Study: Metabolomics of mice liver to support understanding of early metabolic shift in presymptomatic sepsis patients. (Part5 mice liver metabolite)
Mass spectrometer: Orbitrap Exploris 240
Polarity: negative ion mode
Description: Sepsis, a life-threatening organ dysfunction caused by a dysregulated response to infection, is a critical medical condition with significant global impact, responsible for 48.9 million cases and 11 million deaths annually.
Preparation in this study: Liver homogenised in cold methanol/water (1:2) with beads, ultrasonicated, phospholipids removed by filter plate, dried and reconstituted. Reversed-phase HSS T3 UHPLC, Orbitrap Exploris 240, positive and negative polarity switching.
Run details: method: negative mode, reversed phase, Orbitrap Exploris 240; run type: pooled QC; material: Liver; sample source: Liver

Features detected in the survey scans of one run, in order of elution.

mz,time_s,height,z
255.822,296,8.2e4,-
162.042,296,7.3e4,-
351.932,296,2.4e5,-
371.990,296,2.4e5,-
341.060,296,1.9e5,-
353.929,296,1.5e5,-
227.067,296,1.4e5,-
363.958,296,8.7e4,-
273.073,296,7.1e4,-
263.044,296,6.8e4,-
251.104,297,1.9e5,-
385.997,297,5.0e4,-
275.880,297,4.9e4,-
182.897,298,9.2e4,-
257.819,298,8.1e4,-
221.842,298,1.5e5,-
231.871,298,8.9e4,-
320.886,298,5.8e4,-
246.965,298,4.2e4,-
665.344,299,8.2e4,-
92.920,299,5.3e4,-
203.906,299,4.4e4,-
185.884,299,3.8e4,-
476.093,300,1.4e5,-
383.114,300,7.7e4,-
653.155,300,4.2e4,-
346.047,301,2.5e5,-
336.018,301,2.3e5,-
320.092,301,2.1e5,-
325.989,301,1.7e5,-
327.986,301,1.1e5,-
338.015,301,7.3e4,-
494.790,301,6.7e4,-
286.189,301,2.0e5,-
207.976,301,4.9e4,-
543.120,302,1.3e5,-
492.122,302,8.0e4,-
245.096,302,7.8e4,-
396.141,303,1.4e5,-
756.485,303,9.2e4,-
571.131,303,2.7e5,-
649.148,303,2.0e5,-
135.032,303,1.8e5,-
588.066,303,1.6e5,-
335.061,303,1.6e5,-
431.063,303,1.4e5,-
635.079,303,1.4e5,-
366.998,303,1.2e5,-
326.057,303,1.0e5,-
512.928,303,8.8e4,1
203.082,303,8.7e4,-
363.134,303,8.6e4,-
383.042,303,8.2e4,-
735.004,303,7.8e4,-
427.915,303,7.2e4,-
625.049,303,7.1e4,-
429.912,303,7.1e4,-
229.937,303,6.0e4,-
657.061,303,5.7e4,-
397.031,303,5.5e4,-
205.035,303,5.4e4,-
157.931,303,5.1e4,-
135.029,303,4.5e4,-
434.986,303,4.4e4,-
203.074,303,3.8e4,-
203.087,303,3.8e4,-
395.932,303,3.8e4,-
145.051,304,9.3e4,-
339.838,304,7.9e4,-
466.923,304,5.9e4,-
408.002,304,5.5e4,-
511.921,304,5.0e4,-
401.967,305,2.4e5,1
414.945,305,5.2e4,-
272.162,305,1.4e5,-
679.080,306,1.1e5,-
267.099,307,1.3e5,-
220.065,307,7.0e4,-
133.907,307,4.5e4,-
282.085,307,8.0e4,-
195.811,307,7.2e4,-
227.905,307,6.3e4,-
237.934,307,6.0e4,-
324.168,307,5.9e4,-
247.963,307,4.4e4,-
346.046,308,2.3e5,-
336.018,308,2.3e5,-
325.990,308,1.5e5,-
202.072,308,1.2e5,-
506.274,308,1.1e5,-
327.987,308,9.4e4,-
330.167,308,8.7e4,-
432.124,308,6.8e4,-
91.912,308,4.9e4,-
301.050,308,4.6e4,-
257.914,309,8.0e4,-
338.859,309,7.7e4,-
205.840,309,2.6e5,-
197.902,309,2.4e5,-
278.115,309,1.4e5,-
